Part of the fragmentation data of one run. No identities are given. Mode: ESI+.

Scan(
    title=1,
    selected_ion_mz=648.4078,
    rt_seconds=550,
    mz=np.array([384.246,267.169,285.181,258.144,437.190,497.333,371.223,356.255,498.330,541.835,246.145,370.235,484.309,384.287,259.156,129.102,437.243,316.187,610.426,430.743,629.439,126.088,602.269,326.241,465.242,629.355,284.200,175.111,239.178,268.179,646.330,196.130,438.201,286.184,298.177,547.343]),
    int=np.array([100.0,83.0,51.4,46.9,42.8,35.4,32.3,31.6,25.9,24.1,21.8,18.0,18.0,17.3,17.0,16.7,16.7,16.3,15.6,15.0,14.6,14.3,13.9,13.6,13.6,13.6,13.3,12.6,12.6,12.6,12.6,12.2,12.2,11.9,11.9,11.9])
)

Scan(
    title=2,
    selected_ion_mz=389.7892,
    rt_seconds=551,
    mz=np.array([308.974,149.022,136.974,230.956,329.677,326.246,276.709,147.117,333.258,333.749,169.051,196.133,214.984,330.690,339.191,340.030,338.703,328.243,196.954,320.679,325.131,318.743,208.059,235.179,141.944,330.184,338.682,190.009,261.069,193.095,351.695,364.946,310.973,215.989,216.100,285.112]),
    int=np.array([100.0,99.4,59.9,56.6,49.3,46.7,42.8,32.2,31.6,30.9,30.3,30.3,29.0,29.0,26.3,26.3,25.0,24.3,23.7,23.7,23.7,23.0,22.4,22.4,21.7,21.7,21.7,21.1,21.1,20.4,20.4,20.4,19.7,19.1,19.1,19.1])
)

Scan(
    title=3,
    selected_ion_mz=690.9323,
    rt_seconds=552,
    mz=np.array([384.249,497.333,343.197,267.171,201.123,285.181,356.254,385.251,456.281,610.416,498.336,584.371,670.410,690.937,214.143,196.134,143.117,344.201,370.234,357.216,286.185,584.872,548.852,215.138,272.160,457.282,284.199,298.176,483.315,681.929,357.258,611.420,326.246,268.174,569.366,171.113]),
    int=np.array([100.0,67.5,58.1,57.5,43.1,36.6,23.5,20.2,19.3,18.9,16.6,15.8,12.7,12.1,11.3,9.7,9.6,9.5,9.0,8.6,7.5,7.3,7.2,7.1,7.1,6.8,6.8,6.7,6.6,6.5,6.5,6.1,6.0,5.9,5.8,5.7])
)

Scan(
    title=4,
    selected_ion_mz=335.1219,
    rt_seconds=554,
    mz=np.array([335.125,179.962,101.949,220.087,129.102,107.047,114.090,171.148,192.095,147.112,239.115,119.959,185.165,239.129,168.953,213.159,164.032,156.064,130.086,222.084,125.060,217.004,212.107,231.154,259.177,269.058,149.022,197.974,215.036,103.015,105.070,124.043,171.121,216.108,242.119,103.911]),
    int=np.array([100.0,50.9,42.7,27.2,22.6,18.3,17.9,17.6,17.2,16.8,15.8,14.7,14.0,14.0,12.5,12.5,12.2,11.8,11.5,11.5,11.1,11.1,10.8,10.8,10.8,10.8,10.4,10.4,10.0,9.7,9.7,9.7,9.7,9.3,9.0,8.6])
)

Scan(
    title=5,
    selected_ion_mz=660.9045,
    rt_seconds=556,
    mz=np.array([370.234,469.303,253.154,342.239,129.102,271.165,214.143,371.237,356.218,329.182,554.342,470.304,187.108,660.910,328.223,554.845,200.128,196.134,186.148,239.139,651.906,256.167,182.118,561.352,555.347,442.265,157.096,357.220,172.133,343.243,656.396,582.388,526.334,143.118,652.405,254.156]),
    int=np.array([100.0,57.8,48.0,30.8,29.5,24.2,20.1,19.5,17.8,15.7,15.7,13.0,11.4,11.4,11.2,10.8,10.5,10.1,8.4,8.2,8.0,7.9,7.7,7.6,7.3,7.0,6.3,6.3,5.8,5.5,4.8,4.8,4.8,4.7,4.6,4.5])
)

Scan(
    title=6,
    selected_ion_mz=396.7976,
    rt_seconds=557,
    mz=np.array([142.085,100.109,340.260,326.244,129.101,128.106,227.178,185.162,196.134,170.918,200.149,220.096,235.191,249.095,263.052,174.041,159.112,275.098,178.080,221.093,139.000,211.153,171.100,269.024,278.093,114.094,114.109,129.013,154.943,237.008,284.123,116.056,175.108,256.169,327.246,337.128]),
    int=np.array([100.0,70.5,61.9,59.0,39.6,37.4,33.8,31.7,26.6,25.9,25.9,25.9,25.2,24.5,24.5,23.7,23.0,23.0,22.3,22.3,21.6,21.6,20.9,20.9,20.9,20.1,20.1,20.1,19.4,19.4,19.4,18.7,18.7,18.7,18.7,18.7])
)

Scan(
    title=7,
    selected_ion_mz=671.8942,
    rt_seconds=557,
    mz=np.array([370.233,129.102,253.155,671.898,356.217,239.138,196.133,182.117,326.244,342.240,469.301,185.165,439.328,172.133,214.143,213.160,186.148,200.129,565.331,271.166,572.342,572.843,327.249,371.236,257.151,536.823,487.290,254.160,328.226,565.845,256.166,114.055,258.142,494.295,143.117,310.211]),
    int=np.array([100.0,93.2,89.0,78.7,64.0,61.4,51.2,50.6,49.8,44.6,42.0,38.1,37.6,36.7,34.7,34.1,33.8,31.7,27.8,25.7,25.5,24.6,24.4,23.9,22.0,21.8,21.3,21.2,20.2,18.1,17.8,17.0,15.7,15.2,14.9,14.4])
)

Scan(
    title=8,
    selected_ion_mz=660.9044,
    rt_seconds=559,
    mz=np.array([469.301,356.218,370.233,129.101,328.223,253.154,200.128,470.305,239.139,561.350,214.144,660.910,342.239,329.182,357.220,554.342,172.133,561.853,442.266,271.165,651.905,257.149,371.237,652.409,186.149,270.182,157.097,256.167,182.118,187.109,562.353,554.844,310.213,582.383,555.349,258.146]),
    int=np.array([100.0,99.9,71.7,51.6,46.0,31.3,31.0,27.2,27.1,27.0,23.9,23.9,23.4,19.8,17.2,17.2,16.9,16.0,15.6,15.0,14.7,14.4,12.9,12.1,12.1,11.3,10.3,10.1,10.0,9.9,9.7,9.4,8.7,8.6,7.7,7.7])
)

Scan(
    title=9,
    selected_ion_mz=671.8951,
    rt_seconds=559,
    mz=np.array([671.901,356.219,326.245,129.101,370.234,200.128,572.341,172.133,439.328,239.139,469.302,328.223,342.240,572.839,357.221,662.896,640.883,565.333,494.292,327.249,214.145,371.233,253.155,470.302,565.831,182.117,310.215,543.827,257.148,663.395,213.160,552.409,196.134,437.757,440.333,494.794]),
    int=np.array([100.0,46.9,38.7,24.8,21.9,21.6,20.8,20.0,20.0,19.0,15.8,15.5,15.5,14.5,13.2,10.6,9.6,8.9,8.8,8.6,8.4,7.6,7.5,7.4,7.2,7.1,6.7,6.3,5.7,5.4,5.3,5.3,5.0,4.8,4.6,4.2])
)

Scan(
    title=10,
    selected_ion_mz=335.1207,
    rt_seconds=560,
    mz=np.array([179.964,129.101,185.163,131.001,101.950,142.066,213.160,260.196,191.086,223.161,193.134,205.017,282.167,171.141,260.242,132.089,136.980,164.067,218.028,220.170,134.094,294.287,143.082,154.035,162.943,263.095,114.090,150.127,181.907,242.191,259.168,273.093,214.920,236.912,98.982,197.973]),
    int=np.array([100.0,92.1,92.1,80.7,59.1,56.8,54.6,53.4,45.4,39.8,38.6,38.6,37.5,36.4,36.4,34.1,34.1,34.1,34.1,34.1,31.8,31.8,30.7,30.7,30.7,30.7,29.5,29.5,29.5,29.5,29.5,29.5,28.4,28.4,27.3,27.3])
)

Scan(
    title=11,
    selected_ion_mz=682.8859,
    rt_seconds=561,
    mz=np.array([682.894,679.884,680.385,680.885,326.242,681.383,437.193,340.258,370.237,327.244,679.509,172.132,453.340,438.194,656.849,661.885,680.515,439.331,673.408,679.960,671.905,660.880,649.373,650.872,658.374,129.101,586.803,338.671,643.825,657.873,673.897,384.252]),
    int=np.array([100.0,66.8,54.5,19.1,10.9,10.8,9.8,5.3,5.0,4.9,3.9,3.7,3.7,3.3,2.9,2.8,2.8,2.7,2.7,2.5,2.5,2.4,2.3,2.3,2.3,2.2,2.2,2.2,2.2,2.1,2.1,2.0])
)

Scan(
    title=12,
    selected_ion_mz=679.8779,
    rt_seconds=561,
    mz=np.array([679.883,437.193,326.244,327.249,438.200,175.037,439.328,213.161,338.673,660.881,253.154,356.221,124.076,200.136,210.148,367.134,201.127,676.919,196.135,339.174,390.183,661.382,267.174,593.303,257.152,480.282,211.158,340.262,203.116,156.098,229.176,210.128,302.146,371.962,437.270,328.241]),
    int=np.array([100.0,41.5,22.4,13.9,13.0,11.7,9.7,9.0,8.7,8.0,7.0,6.2,6.0,6.0,6.0,5.9,5.8,5.6,5.5,5.4,5.4,5.3,5.2,5.2,5.1,5.0,4.9,4.9,4.7,4.5,4.5,4.4,4.4,4.4,4.4,4.3])
)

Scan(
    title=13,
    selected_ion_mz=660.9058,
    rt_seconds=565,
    mz=np.array([370.234,129.102,253.154,214.144,342.240,187.108,196.133,329.181,469.301,186.148,371.237,157.097,442.266,256.165,271.165,356.220,143.081,95.085,343.241,554.344,258.145,324.229,470.301,328.222,239.138,352.222,187.146,330.186,254.158,215.142,240.135,152.071,325.225,656.395,188.112,456.280]),
    int=np.array([100.0,90.7,74.2,51.9,51.0,43.9,42.7,38.5,36.8,35.4,23.3,21.0,20.0,20.0,17.3,17.1,14.9,14.7,14.6,13.6,13.2,12.7,10.9,10.8,9.5,9.3,9.2,9.2,9.1,9.0,8.2,7.9,7.8,7.7,7.5,7.5])
)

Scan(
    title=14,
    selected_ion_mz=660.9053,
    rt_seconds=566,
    mz=np.array([370.234,469.302,356.218,129.102,342.239,328.222,554.343,470.305,214.144,253.156,371.237,329.181,271.167,239.138,186.149,651.905,660.910,554.844,200.127,442.267,357.221,187.107,582.386,561.352,561.852,172.133,256.165,157.098,196.133,555.347,182.116,257.150,652.413,532.842,258.147,525.837]),
    int=np.array([100.0,97.1,63.5,41.9,38.7,38.3,31.7,29.2,28.6,26.3,21.5,18.5,17.9,16.6,16.1,14.8,14.7,13.9,13.5,12.7,12.5,11.7,10.8,10.6,10.3,9.9,9.6,9.5,9.1,9.0,8.4,8.4,7.0,6.8,6.4,6.4])
)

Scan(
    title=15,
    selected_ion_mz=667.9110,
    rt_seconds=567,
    mz=np.array([129.102,370.234,253.154,239.139,469.300,356.217,328.222,201.124,196.133,214.145,200.129,342.238,343.197,186.149,271.166,182.118,343.239,172.133,256.170,257.150,272.165,157.096,254.154,470.304,371.237,439.328,357.220,494.297,561.353,298.177,326.239,572.347,183.115,329.227,456.278,143.083]),
    int=np.array([100.0,63.0,49.8,44.3,43.4,42.0,36.2,30.2,29.0,28.4,27.0,23.9,23.5,22.7,18.3,17.3,16.4,15.6,13.0,12.2,11.6,11.1,10.9,10.7,10.0,10.0,9.4,9.4,9.4,9.2,8.9,8.9,8.6,8.5,8.0,7.4])
)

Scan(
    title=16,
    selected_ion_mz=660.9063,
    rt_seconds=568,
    mz=np.array([356.218,469.303,328.223,129.102,370.234,357.222,239.139,200.128,561.350,470.305,172.133,329.184,561.854,660.908,257.150,342.239,253.155,329.226,651.904,271.167,214.144,562.353,182.118,310.214,371.239,582.385,270.180,554.340,442.266,555.350,187.106,240.140,483.309,652.401,157.097,486.390]),
    int=np.array([100.0,63.0,42.5,39.8,26.2,25.5,24.6,24.5,20.8,17.8,15.5,15.1,13.8,13.2,12.1,10.4,10.3,10.3,7.9,7.8,7.6,7.5,7.5,7.5,6.9,6.8,6.7,6.5,6.4,6.1,5.9,5.6,5.5,5.1,4.4,4.3])
)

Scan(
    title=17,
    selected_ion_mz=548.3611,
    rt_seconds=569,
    mz=np.array([548.366,211.105,165.101,378.263,166.083,166.102,212.108,366.199,379.263,177.101,119.085,126.090,150.087,220.089,427.691,469.971,196.031,465.220,528.384,545.353,185.163,265.174,545.203,210.146,279.185,355.121,215.135,513.157,407.319,133.063,189.127,436.308,163.146,212.147,243.119,427.721]),
    int=np.array([100.0,32.0,20.2,16.2,13.9,3.7,3.0,2.9,2.5,2.3,2.1,2.0,1.8,1.6,1.5,1.5,1.5,1.4,1.4,1.4,1.3,1.3,1.3,1.2,1.2,1.2,1.2,1.2,1.2,1.1,1.1,1.1,1.1,1.1,1.1,1.1])
)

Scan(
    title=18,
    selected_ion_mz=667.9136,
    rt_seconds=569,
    mz=np.array([370.234,129.101,356.219,239.140,253.154,182.118,342.239,328.223,196.133,200.128,469.303,201.122,214.143,456.281,343.197,143.081,186.149,172.133,371.238,256.165,271.167,185.092,254.157,124.076,272.162,187.143,257.150,324.229,561.346,211.144,215.145,270.182,357.222,183.115,640.882,157.096]),
    int=np.array([100.0,96.8,75.2,69.0,65.9,58.8,58.4,57.7,55.2,43.3,38.8,32.2,27.1,27.1,25.7,24.1,23.6,22.5,19.6,19.3,18.0,16.4,16.4,16.2,14.8,14.6,14.6,14.3,14.3,14.2,14.2,14.2,13.6,13.3,13.3,12.8])
)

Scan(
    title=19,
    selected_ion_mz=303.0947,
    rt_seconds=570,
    mz=np.array([221.093,192.092,220.086,191.085,193.095,134.956,204.094,203.085,206.105,285.135,231.080,156.961,120.000,128.050,190.078,135.116,116.054,194.100,105.067,107.082,175.996,107.966,118.061,184.056,303.098,105.034,131.003,142.001,256.095,95.082,100.095,130.085,130.103,97.038,137.969,179.084]),
    int=np.array([100.0,89.7,58.3,42.9,35.0,27.2,21.7,20.9,19.7,19.3,18.1,16.1,13.8,13.8,13.8,13.4,12.6,12.6,12.2,12.2,11.8,11.0,11.0,11.0,11.0,10.6,10.6,10.6,10.6,10.2,10.2,10.2,10.2,9.8,9.8,9.8])
)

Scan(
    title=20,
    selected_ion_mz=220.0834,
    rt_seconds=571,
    mz=np.array([191.085,192.091,190.077,189.070,165.070,193.096,115.053]),
    int=np.array([100.0,32.2,18.7,17.4,12.9,4.8,4.3])
)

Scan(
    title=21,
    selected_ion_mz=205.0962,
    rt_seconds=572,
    mz=np.array([203.085,202.078,155.060,205.100,190.078,127.053,189.070,128.061,178.078,165.070,142.040,191.082,115.053,126.046,145.064,156.063,114.045,201.070,179.083,177.069,176.062,129.067,200.062,192.091]),
    int=np.array([100.0,96.7,57.4,57.0,52.6,44.4,37.7,28.5,26.6,14.7,9.3,8.9,8.4,7.9,7.9,6.4,6.3,6.0,5.6,4.6,4.4,3.9,3.7,3.1])
)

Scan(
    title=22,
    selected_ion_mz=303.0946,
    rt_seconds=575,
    mz=np.array([221.092,193.097,220.088,236.115,192.093,222.094,205.099,191.085,204.090,235.110,206.105,203.081,134.962,285.138,173.028,202.076,259.112,142.041,278.058,231.082,243.078,165.070,116.055,156.060,241.046,239.028,265.108,180.081,97.092,172.023,253.098,106.072,154.063,182.000,284.031,160.019]),
    int=np.array([100.0,58.3,33.7,31.1,30.2,29.6,21.9,20.4,13.8,13.0,11.8,10.4,7.8,7.8,6.7,6.7,6.4,6.3,6.1,6.0,6.0,5.8,5.5,5.4,5.4,5.2,5.2,5.1,4.7,4.7,4.7,4.6,4.6,4.6,4.6,4.4])
)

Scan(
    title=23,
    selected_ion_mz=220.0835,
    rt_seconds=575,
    mz=np.array([191.085,192.091,189.070,190.077,165.070,193.096]),
    int=np.array([100.0,34.4,14.3,13.3,9.1,4.7])
)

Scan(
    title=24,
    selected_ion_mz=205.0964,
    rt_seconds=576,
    mz=np.array([203.085,202.078,190.077,155.060,127.053,189.070,128.061,178.078,165.070,142.041,191.082,115.054,126.046,129.068,156.064,114.046,201.069,179.084,145.066,129.043]),
    int=np.array([100.0,85.8,58.2,57.2,41.7,40.4,29.1,23.4,13.8,8.8,8.8,7.9,6.9,5.6,4.9,4.8,4.6,4.3,4.3,3.2])
)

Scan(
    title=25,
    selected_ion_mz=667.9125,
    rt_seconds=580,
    mz=np.array([370.233,483.317,342.238,253.154,214.143,561.350,129.102,271.165,561.851,371.237,484.320,329.181,186.149,667.918,658.910,343.242,196.133,384.249,659.415,267.169,596.400,270.182,469.302,442.266,324.227,285.180,187.108,568.356,356.253,143.117,254.157,533.340,568.860,636.900,562.350,372.237]),
    int=np.array([100.0,56.2,36.8,35.7,32.7,28.4,24.6,23.6,22.0,21.5,19.3,14.3,14.2,13.7,11.0,10.6,10.3,10.2,9.6,8.9,8.4,8.2,6.8,6.8,6.7,5.8,5.7,5.3,5.2,4.9,4.8,4.7,4.7,4.7,4.4,4.2])
)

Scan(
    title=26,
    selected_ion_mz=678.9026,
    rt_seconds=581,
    mz=np.array([678.907,370.234,572.343,483.317,253.155,271.166,342.239,214.145,371.237,186.150,400.243,572.841,543.829,129.101,494.296,670.900,669.899,196.132,579.347,573.345,285.181,267.170,143.118,378.263,664.910,326.243,670.415,327.245,579.845,544.329,397.241,356.254,171.114,657.870,272.169,563.339]),
    int=np.array([100.0,92.9,40.5,37.5,34.7,34.7,32.2,27.9,21.3,20.2,18.1,16.2,16.1,14.3,14.3,12.0,10.9,10.8,10.7,10.6,9.9,9.3,9.2,8.6,8.3,8.0,8.0,7.9,7.9,7.7,7.5,7.1,6.7,6.7,6.6,6.3])
)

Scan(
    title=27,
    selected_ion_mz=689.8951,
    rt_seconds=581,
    mz=np.array([689.900,686.892,687.393,687.896,342.237,667.890,364.244,413.263,370.232,678.908,679.410,340.261,685.912,686.157,253.155,326.249,378.261,453.341,677.889,129.101]),
    int=np.array([100.0,80.2,58.4,22.8,5.6,5.3,4.8,4.5,4.3,4.0,3.8,3.7,2.9,2.9,2.7,2.7,2.7,2.5,2.4,2.4])
)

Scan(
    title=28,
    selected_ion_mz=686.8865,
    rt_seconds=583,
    mz=np.array([686.892,352.246,353.249,354.249,682.897,579.342,342.239,343.239,678.898,340.260,253.156,579.853,483.313,391.203,370.232,551.812,665.391,384.235,456.327,632.338,447.196,228.171,327.250,666.410,271.160,330.267,186.150,150.060,453.338,455.322,580.314,685.160,564.838,677.883]),
    int=np.array([100.0,45.2,44.4,8.0,6.1,6.0,5.0,5.0,4.8,4.5,4.2,4.1,3.8,3.4,3.2,3.2,2.9,2.8,2.8,2.7,2.7,2.5,2.5,2.5,2.5,2.5,2.4,2.3,2.3,2.3,2.3,2.3,2.3,2.3])
)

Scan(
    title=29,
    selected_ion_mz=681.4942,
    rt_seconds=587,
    mz=np.array([342.264,352.246,132.101,324.253,370.233,129.102,196.133,343.268,186.149,253.153,214.144,353.249,679.402,95.084,296.258,371.239,679.904,325.258,278.245,678.899,494.301,483.313,338.262,579.350,572.344,187.107,157.097,254.160,670.406,635.869,267.169,109.100,185.163,197.139,215.149,239.164]),
    int=np.array([100.0,85.2,76.6,73.5,31.2,26.3,22.1,20.8,18.0,17.9,16.7,16.7,16.2,10.7,10.4,10.4,10.3,9.6,9.6,9.6,7.3,6.6,6.2,5.8,5.3,5.2,5.2,5.1,5.1,5.0,4.9,4.8,4.6,4.5,4.4,4.4])
)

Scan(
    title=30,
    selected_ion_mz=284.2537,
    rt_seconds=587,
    mz=np.array([192.093,220.088,191.085,203.086,202.078,193.096,204.092,205.100,221.092,235.111,219.080,115.054,178.076,190.078,155.059,142.040,105.033,127.053,143.046,165.072]),
    int=np.array([100.0,87.7,58.7,30.6,18.8,15.7,15.1,13.7,12.7,6.8,5.7,5.6,5.3,5.0,4.7,4.6,4.5,4.4,3.5,3.1])
)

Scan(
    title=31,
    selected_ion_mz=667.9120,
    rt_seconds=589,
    mz=np.array([370.234,483.317,342.238,253.155,129.102,561.351,214.144,371.237,484.321,561.852,667.919,271.166,329.182,186.149,196.133,658.913,343.243,270.182,442.266,157.097,532.838,562.350,254.158,324.227,469.304,659.416,187.108,596.400,356.220,656.396,215.145,562.855,384.250,258.147,383.266]),
    int=np.array([100.0,50.5,40.7,30.5,28.7,26.0,22.0,21.5,17.1,15.7,14.2,14.2,14.1,13.3,10.7,9.9,8.3,6.4,6.2,6.0,6.0,6.0,5.5,4.9,4.7,4.7,4.6,4.6,4.3,4.0,3.7,3.6,3.5,3.4,3.3])
)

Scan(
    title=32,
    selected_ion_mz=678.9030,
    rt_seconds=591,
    mz=np.array([370.234,253.155,678.906,129.102,342.239,483.318,214.143,186.148,568.357,371.238,384.248,285.181,267.170,271.166,343.199,484.315,201.125,568.859,270.180,343.244,196.134,675.923,665.923,469.297,572.340,675.428,596.401,670.409,674.925,183.111,268.174,254.156,325.186,456.281,215.146,356.219]),
    int=np.array([100.0,36.9,35.3,31.5,31.5,31.2,26.3,25.8,24.1,21.1,20.2,17.8,16.9,16.6,16.6,14.5,13.6,10.8,10.6,10.4,9.2,9.0,8.9,8.4,8.3,8.1,7.7,7.3,7.2,7.1,6.5,6.2,6.1,5.8,5.7,5.6])
)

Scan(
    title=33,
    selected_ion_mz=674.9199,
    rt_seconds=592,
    mz=np.array([370.234,483.316,342.238,253.155,214.144,129.102,326.244,384.249,484.319,568.359,371.237,267.169,271.165,568.861,186.149,343.198,285.180,674.924,196.133,201.123,665.916,270.178,439.328,456.282,343.242,143.115,596.403,539.852,254.157,95.083,572.339,327.248,372.236,385.252,298.177,393.301]),
    int=np.array([100.0,52.6,37.1,30.5,30.2,27.1,24.9,23.8,23.0,22.4,22.0,21.4,20.8,20.3,19.4,19.3,17.2,14.4,14.2,13.4,12.9,11.9,10.0,9.7,9.3,8.8,8.5,8.0,7.7,7.0,7.0,6.5,6.5,6.2,5.7,5.7])
)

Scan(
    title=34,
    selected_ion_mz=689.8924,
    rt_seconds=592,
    mz=np.array([686.893,687.394,689.901,687.894,129.101,196.134,253.155,370.235,214.144,186.151,686.416,342.237,685.917,95.084,100.111,579.348,267.169,343.241,144.082,437.192,285.180,687.949,211.145,551.334,579.851,675.884,506.289,350.099,368.195,580.350,590.355,688.381,254.162,384.248,663.905,258.142]),
    int=np.array([100.0,91.8,82.5,51.4,50.1,46.6,45.2,38.5,35.6,35.2,26.8,25.9,21.2,18.4,17.9,16.8,16.0,15.5,11.9,11.9,11.5,11.5,11.0,11.0,11.0,10.8,10.2,9.7,9.7,9.7,9.7,9.5,9.1,9.1,8.8,8.6])
)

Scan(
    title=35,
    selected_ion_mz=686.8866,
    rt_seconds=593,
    mz=np.array([686.896,253.155,196.132,370.234,186.150,342.238,129.102,384.248,579.348,271.167,285.183,214.147,329.184,494.298,579.853,664.893,267.173,484.318,592.893,182.119,483.324,170.117,501.304,284.200,340.256,570.335,207.149,326.240,157.095,235.110,343.239,665.399,209.130,312.696,414.259,140.110]),
    int=np.array([100.0,34.9,34.4,30.1,26.7,22.1,20.7,20.5,19.3,18.7,16.8,15.0,13.5,12.7,12.3,11.2,11.1,10.7,10.2,10.0,10.0,9.8,9.6,9.4,9.3,8.4,8.2,8.2,8.0,7.7,7.7,7.7,7.5,7.5,7.5,7.3])
)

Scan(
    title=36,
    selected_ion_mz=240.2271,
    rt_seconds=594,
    mz=np.array([165.070,228.093,166.074,198.224,227.089,202.079,204.094,123.006,111.043,98.060,115.054,172.111,220.089,229.097,168.084,193.094,136.920,223.185,191.084,216.084,116.966,114.946,149.963,142.042,146.954,182.154,192.000,192.095,113.074]),
    int=np.array([100.0,19.4,15.9,9.6,6.9,5.9,5.8,5.7,5.5,5.4,5.2,4.8,4.7,4.2,4.1,3.8,3.7,3.7,3.6,3.6,3.4,3.3,3.3,3.2,3.2,3.2,3.2,3.2,3.1])
)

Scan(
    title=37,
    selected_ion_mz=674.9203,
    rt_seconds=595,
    mz=np.array([370.234,384.249,483.317,267.170,253.154,342.239,326.243,285.181,214.145,568.358,129.102,484.320,271.164,143.117,568.864,356.255,439.327,371.238,532.839,201.124,674.927,665.921,343.198,385.252,186.148,497.331,569.363,560.730,196.136,327.248,572.332,596.402,572.840,540.351,183.113,357.256]),
    int=np.array([100.0,71.9,68.8,50.9,37.2,34.7,31.3,31.2,28.8,27.8,25.6,23.2,22.7,21.0,20.7,19.3,15.7,14.9,13.9,13.2,12.7,11.7,11.5,11.5,11.3,11.2,11.0,10.8,10.3,10.3,9.5,9.5,7.5,7.4,7.3,7.3])
)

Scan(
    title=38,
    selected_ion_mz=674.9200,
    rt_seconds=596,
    mz=np.array([267.170,384.248,196.133,285.181,370.234,214.144,483.317,253.156,143.118,201.123,356.253,268.172,186.150,343.196,326.245,171.113,439.327,129.101,342.239,270.182,197.136,182.118,185.164,271.167,298.176,183.113,371.240,329.183,385.252,213.159,442.266,456.282,280.165,187.146,532.842,286.186]),
    int=np.array([100.0,61.0,52.1,46.7,41.1,27.3,24.9,23.7,22.9,21.9,20.1,18.7,18.5,16.7,16.1,14.9,13.8,12.2,12.0,11.1,10.8,9.8,9.7,9.6,8.9,8.7,8.5,8.3,8.3,8.0,7.5,7.4,7.3,7.2,7.0,7.0])
)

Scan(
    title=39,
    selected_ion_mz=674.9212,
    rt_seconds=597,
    mz=np.array([384.250,267.170,285.181,356.254,483.317,568.357,370.233,214.144,497.334,385.253,326.243,674.929,196.133,143.118,268.172,186.149,253.155,271.165,329.184,342.239,665.919,498.341,129.101,484.321,286.186,568.867,666.421,533.343,171.113,569.359,670.411,439.329,272.162,384.291,371.235,343.200]),
    int=np.array([100.0,87.7,60.2,38.7,34.9,26.4,26.2,25.4,24.8,23.2,20.6,19.1,17.1,16.1,14.6,13.8,13.1,11.6,11.3,11.0,9.7,9.3,9.3,9.3,9.2,9.2,8.7,8.3,8.2,7.2,7.2,6.7,6.4,5.6,5.6,5.5])
)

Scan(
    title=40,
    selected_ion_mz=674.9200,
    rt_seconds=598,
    mz=np.array([384.249,267.171,285.181,497.333,356.255,568.357,385.252,370.234,214.144,483.317,196.134,143.118,674.924,568.859,253.155,186.148,326.245,569.364,498.336,268.173,532.838,329.182,342.239,442.264,187.107,666.419,271.164,286.182,171.113,484.320,665.918,129.101,439.330,656.398,371.236,386.258]),
    int=np.array([100.0,93.9,47.1,35.2,27.0,26.4,25.0,24.1,23.4,21.0,17.8,17.7,16.9,15.8,15.0,14.2,14.1,13.3,12.5,12.3,11.5,10.6,10.3,9.1,8.7,8.1,8.1,7.8,7.5,7.1,6.3,5.2,4.7,4.4,4.3,4.3])
)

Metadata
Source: Photorhabdus or Xenorhabdus
MS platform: impact
Study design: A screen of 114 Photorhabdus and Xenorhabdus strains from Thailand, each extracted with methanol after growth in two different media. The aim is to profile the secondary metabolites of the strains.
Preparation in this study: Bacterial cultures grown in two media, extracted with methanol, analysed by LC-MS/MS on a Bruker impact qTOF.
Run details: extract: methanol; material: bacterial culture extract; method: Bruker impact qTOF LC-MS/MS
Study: PhotoXeno Thai screen
Tags: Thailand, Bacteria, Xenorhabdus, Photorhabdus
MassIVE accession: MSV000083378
